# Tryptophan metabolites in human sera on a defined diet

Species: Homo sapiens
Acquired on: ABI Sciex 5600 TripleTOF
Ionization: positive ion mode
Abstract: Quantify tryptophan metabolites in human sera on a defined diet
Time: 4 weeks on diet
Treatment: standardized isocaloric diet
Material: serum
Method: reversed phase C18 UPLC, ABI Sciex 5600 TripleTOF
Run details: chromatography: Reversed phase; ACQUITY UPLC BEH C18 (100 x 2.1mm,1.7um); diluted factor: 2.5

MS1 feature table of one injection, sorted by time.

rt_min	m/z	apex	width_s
18.94	349.224	1.1e2	51
18.94	407.801	9.7e1	25
18.94	371.145	7.3e1	55
18.94	372.403	4.5e1	34
18.94	109.093	2.9e1	21
18.98	411.819	6.8e2	9
18.98	357.344	5.5e2	9
18.98	337.207	5.4e2	9
18.98	390.820	5.3e2	9
18.98	445.423	4.6e2	16
18.98	262.282	4.5e2	14
18.98	371.359	4.3e2	9
18.98	392.333	4.2e2	39
18.98	357.847	4.2e2	14
18.98	186.077	4.2e2	9
18.98	425.330	4.0e2	16
18.98	424.831	3.9e2	11
18.98	279.190	3.9e2	11
18.98	371.863	3.8e2	16
18.98	356.337	3.6e2	9
18.98	305.191	3.5e2	9
18.98	410.807	3.2e2	25
18.98	429.425	3.2e2	21
18.98	409.805	3.2e2	9
18.98	124.097	3.1e2	51
18.98	397.380	3.0e2	12
18.98	321.247	3.0e2	16
18.98	185.093	2.9e2	16
18.98	308.328	2.8e2	16
18.98	419.368	2.7e2	9
18.98	384.870	2.6e2	9
18.98	279.262	2.5e2	9
18.98	256.292	2.5e2	12
18.98	391.825	2.5e2	18
18.98	362.311	2.3e2	9
18.98	335.165	2.3e2	16
18.98	217.128	2.3e2	32
18.98	264.296	2.3e2	14
18.98	441.348	2.3e2	11
18.98	261.177	2.2e2	14
18.98	404.836	2.2e2	18
18.98	341.133	2.1e2	9
18.98	378.369	2.0e2	21
18.98	300.178	1.9e2	12
18.98	273.197	1.8e2	9
18.98	367.378	1.8e2	21
18.98	303.250	1.8e2	7
18.98	436.394	1.7e2	9
18.98	367.341	1.6e2	23
18.98	339.380	1.5e2	21
18.98	420.364	1.5e2	25
18.98	280.293	1.5e2	18
18.98	350.335	1.5e2	16
18.98	173.095	1.5e2	46
18.98	422.814	1.4e2	9
18.98	361.210	1.4e2	21
18.98	351.826	1.4e2	16
18.98	403.827	1.3e2	21
18.98	405.422	1.2e2	12
18.98	442.355	1.2e2	32
18.98	239.262	1.2e2	12
18.98	416.833	1.2e2	16
18.98	279.121	1.1e2	14
18.98	310.273	1.1e2	9
18.98	350.835	1.1e2	23
18.98	315.211	1.0e2	21
18.98	283.291	1.0e2	9
18.98	164.160	9.7e1	7
18.98	401.307	9.5e1	14
18.98	420.814	9.1e1	21
18.98	165.106	8.9e1	44
18.98	395.381	8.8e1	16
18.98	171.116	8.7e1	37
18.98	437.842	8.6e1	11
18.98	465.500	8.2e1	18
18.98	297.278	8.2e1	9
18.98	441.410	8.0e1	14
18.98	121.110	8.0e1	34
18.98	403.319	7.7e1	16
18.98	221.140	7.6e1	9
18.98	105.079	7.4e1	14
18.98	305.283	6.7e1	18
18.98	197.175	6.6e1	32
18.98	407.300	5.7e1	23
18.98	139.089	5.6e1	23
18.98	182.981	5.0e1	25
18.98	111.125	5.0e1	21
19.01	299.326	9.3e1	21
19.01	111.089	4.1e1	23
19.01	137.110	3.6e1	28
19.05	405.335	5.1e1	18
19.09	244.216	6.8e2	12
19.09	191.162	5.4e2	12
19.09	211.191	5.3e2	12
19.09	173.149	5.2e2	16
19.09	250.205	5.1e2	21
19.09	208.190	5.1e2	9
19.09	431.436	4.9e2	21
19.09	221.198	4.3e2	12
19.09	198.205	3.9e2	12
19.09	296.328	3.8e2	18
19.09	266.202	3.5e2	12
19.09	193.178	3.2e2	14
19.09	362.346	2.8e2	14
19.09	175.165	2.5e2	11
19.09	406.340	2.3e2	9
19.09	351.325	2.2e2	30
19.09	163.162	1.9e2	12
19.09	368.357	1.8e2	14
19.09	424.329	1.8e2	21
19.09	222.204	1.5e2	9
19.09	192.167	1.3e2	9
19.09	181.176	1.2e2	14
19.09	95.093	1.1e2	23
19.09	214.202	9.4e1	12
19.09	372.364	7.1e1	11
19.09	312.183	7.1e1	9
19.09	149.146	6.7e1	16
19.09	119.096	6.6e1	16
19.09	107.094	6.5e1	18
19.09	81.075	6.4e1	32
19.09	379.791	6.1e1	28
19.09	179.160	5.2e1	30
19.09	213.164	5.2e1	25
19.09	123.127	5.0e1	16
19.09	131.097	4.8e1	14
19.09	140.001	3.7e1	32
19.09	97.071	3.6e1	14
19.09	79.059	3.2e1	18
19.09	91.020	2.9e1	32
19.13	363.347	1.5e2	16
19.13	297.331	1.5e2	12
19.13	445.376	1.1e2	14
19.13	402.815	1.1e2	7
19.13	411.312	1.0e2	14
19.13	313.180	9.6e1	14
19.13	97.109	4.0e1	39
19.13	422.301	3.6e1	14
19.17	54.036	6.1e1	37
19.21	118.135	5.7e1	18
19.24	53.016	2.5e2	120
19.24	85.947	4.3e1	39
19.28	371.400	3.4e2	32
19.28	195.121	2.9e2	16
19.28	335.165	2.1e2	21
19.28	136.074	1.9e2	21
19.28	144.009	1.7e2	16
19.28	334.202	1.6e2	9
19.28	235.194	1.5e2	11
19.28	167.090	1.4e2	21
19.28	140.081	1.4e2	7
19.28	147.128	1.2e2	28
19.28	205.106	1.1e2	18
19.28	133.941	1.0e2	9
19.28	121.037	9.8e1	14
19.28	185.134	8.5e1	14
19.28	137.977	7.5e1	18
19.28	70.995	6.4e1	21
19.28	154.981	6.4e1	14
19.32	239.114	6.4e1	23
19.32	52.008	2.9e1	32
19.44	108.970	1.4e2	28
19.44	182.005	9.2e1	32
19.44	205.109	7.1e1	7
19.44	113.949	5.9e1	9
19.44	125.104	5.2e1	18
19.47	171.098	5.2e1	18
19.47	62.986	3.3e1	23
19.51	106.013	5.2e1	21
19.51	95.960	4.6e1	28
19.55	122.030	4.7e1	28
19.55	119.097	2.5e1	23
19.59	158.017	3.7e2	28
19.59	116.986	3.6e2	21
19.59	104.017	3.5e2	28
19.59	183.119	2.4e2	16
19.59	220.134	2.1e2	11
19.59	145.048	1.8e2	11
19.59	129.983	1.4e2	11
19.59	193.142	1.4e2	11
19.59	138.000	1.3e2	25
19.59	125.996	1.3e2	28
19.59	99.956	1.1e2	9
19.59	188.076	1.1e2	18
19.59	144.996	9.5e1	14
19.59	81.943	8.9e1	18
19.59	88.987	7.5e1	11
19.59	155.017	7.4e1	21
19.59	234.115	6.6e1	23
19.59	175.130	6.5e1	18
19.59	219.920	5.9e1	11
19.59	111.976	5.2e1	14
19.59	152.085	4.9e1	23
19.59	149.921	4.8e1	9
19.63	102.021	4.1e2	21
19.63	249.215	1.6e2	14
19.63	203.165	3.1e1	14
19.63	81.058	2.8e1	32
19.63	60.085	2.0e1	23
19.67	353.358	3.0e2	12
